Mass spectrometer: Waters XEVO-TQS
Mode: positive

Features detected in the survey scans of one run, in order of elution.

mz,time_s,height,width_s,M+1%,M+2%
542.263,199,1.8e7,98,-,-
542.071,199,1.7e7,98,-,-
757.129,199,1.7e7,22,-,-
535.863,199,1.7e7,22,-,-
835.215,199,1.7e7,19,-,-
761.225,199,1.7e7,101,-,-
687.107,199,1.6e7,19,-,-
535.607,199,1.6e7,28,-,-
535.991,199,1.6e7,25,-,-
687.171,199,1.6e7,19,-,-
612.157,199,1.6e7,19,-,-
761.609,199,1.5e7,22,-,-
761.353,199,1.4e7,22,-,-
570.106,199,1.4e7,120,-,-
761.417,199,1.4e7,22,-,-
401.900,199,1.4e7,44,-,-
542.455,199,1.3e7,28,-,-
610.109,202,3.1e7,28,-,-
610.173,202,3.0e7,28,-,-
610.237,202,2.7e7,28,-,-
610.621,202,2.6e7,22,-,-
610.749,202,2.4e7,28,-,-
610.877,202,2.3e7,25,-,-
610.813,202,2.3e7,32,-,-
609.277,202,2.3e7,22,-,-
611.069,202,2.1e7,25,-,-
686.723,202,2.1e7,76,-,-
611.901,202,2.0e7,25,-,-
611.325,202,2.0e7,25,-,-
611.197,202,1.9e7,25,-,-
535.735,202,1.8e7,28,-,-
612.029,202,1.8e7,22,-,-
611.261,202,1.8e7,22,-,-
611.389,202,1.7e7,19,-,-
535.927,202,1.7e7,25,-,-
535.479,202,1.7e7,22,-,-
612.093,202,1.7e7,25,-,-
535.671,202,1.6e7,22,-,-
834.895,202,1.6e7,51,-,-
835.087,202,1.5e7,22,-,-
326.438,202,1.4e7,22,-,-
761.737,202,1.4e7,22,-,-
761.545,202,1.4e7,19,-,-
612.221,202,1.3e7,16,-,-
460.401,202,1.3e7,41,-,-
834.319,206,2.0e7,85,-,-
686.787,206,2.0e7,89,-,-
535.543,206,1.5e7,22,-,-
761.801,206,1.3e7,19,-,-
570.426,206,1.3e7,120,-,-
349.032,206,1.3e7,89,-,-
348.968,206,1.2e7,82,-,-
359.465,215,1.7e7,25,-,-
178.906,218,2.6e7,51,-,-
178.650,218,2.5e7,51,-,-
179.162,218,2.4e7,51,-,-
178.778,221,2.5e7,51,-,-
178.842,221,2.4e7,51,-,-
178.714,221,2.3e7,51,-,-
268.129,221,2.0e7,76,-,-
269.794,221,1.7e7,19,-,-
269.730,221,1.5e7,22,-,-
267.489,221,1.5e7,19,-,-
267.553,225,1.4e7,19,-,-
267.425,225,1.3e7,19,-,-
128.662,228,1.7e7,19,-,-
269.410,228,1.5e7,19,-,-
128.534,228,1.4e7,16,-,-
267.361,228,1.0e7,16,-,-
269.282,228,1.0e7,16,-,-
178.970,231,2.2e7,51,-,-
128.982,231,2.0e7,19,-,-
129.046,231,2.0e7,19,-,-
268.706,231,1.9e7,28,-,-
269.858,231,1.8e7,22,-,-
128.918,231,1.7e7,22,-,-
128.790,231,1.7e7,19,-,-
269.026,231,1.7e7,16,-,-
269.090,231,1.6e7,22,-,-
129.110,231,1.5e7,19,-,-
269.538,231,1.5e7,19,-,-
269.474,231,1.4e7,19,-,-
179.034,234,2.5e7,51,-,-
179.098,234,2.4e7,51,-,-
268.833,234,2.2e7,35,-,-
268.898,234,2.1e7,32,-,-
268.770,234,2.0e7,28,-,-
267.617,234,1.9e7,22,-,-
268.962,234,1.9e7,28,-,-
128.854,234,1.9e7,19,-,-
268.578,234,1.7e7,32,-,-
268.641,234,1.7e7,32,-,-
128.598,234,1.7e7,19,-,-
128.726,234,1.6e7,19,-,-
270.050,234,1.5e7,22,-,-
269.346,234,1.2e7,19,-,-
348.712,234,9.4e6,16,-,-
262.881,237,1.8e7,35,-,-
144.728,237,1.7e7,47,-,-
262.817,237,1.7e7,35,-,-
